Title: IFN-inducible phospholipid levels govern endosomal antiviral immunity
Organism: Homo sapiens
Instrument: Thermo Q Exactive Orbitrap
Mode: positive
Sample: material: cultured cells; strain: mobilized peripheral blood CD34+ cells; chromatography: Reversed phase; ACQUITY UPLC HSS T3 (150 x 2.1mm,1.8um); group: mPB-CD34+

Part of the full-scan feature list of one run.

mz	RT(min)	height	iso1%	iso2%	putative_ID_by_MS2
268.998	13.47	2.9e5	-	-
226.023	13.47	2.7e5	-	-
281.952	13.47	2.5e5	-	-
208.991	13.47	2.2e5	-	-
218.010	13.47	2.2e5	-	-
186.995	13.47	2.1e5	-	-
223.006	13.47	2.1e5	-	-
181.015	13.47	1.8e5	-	-
200.096	13.47	1.7e5	-	-
158.972	13.47	1.7e5	-	-
228.022	13.47	1.6e5	-	-
286.948	13.47	1.6e5	-	-
161.014	13.47	1.4e5	-	-
163.968	13.47	1.4e5	-	-
242.036	13.47	1.4e5	-	-
199.001	13.47	9.1e5	5	40
200.059	13.47	7.7e5	8	-
219.091	13.47	4.6e5	8	-
262.982	13.47	2.7e5	-	-
218.032	13.47	2.6e5	-	-
241.036	13.47	2.0e5	-	-
181.028	13.47	1.9e5	-	-
280.954	13.47	1.8e5	-	-
236.236	13.47	1.6e5	-	-
260.117	13.47	1.4e5	-	-
218.070	13.47	1.4e5	-	-
221.222	13.50	9.8e6	12	1
207.207	13.50	1.9e6	11	-
164.921	13.52	5.3e5	-	-
193.191	13.52	2.2e5	9	-
142.939	13.52	1.8e5	-	-
179.176	13.52	1.5e5	11	-
128.954	13.53	3.1e5	-	-
277.176	13.53	2.1e5	-	-
230.248	13.55	1.5e5	-	-
146.165	13.64	7.5e5	8	-	C7H20N3+
164.930	13.76	2.6e5	-	-
130.159	13.96	2.2e5	-	-
170.154	14.02	4.2e5	-	-
170.154	14.04	4.0e5	-	-
156.139	14.16	2.0e5	-	-	C9H18NO+
170.154	14.31	4.1e5	-	-
164.930	14.35	1.5e5	-	-
170.154	14.38	4.3e5	-	-
170.154	14.57	3.9e5	-	-
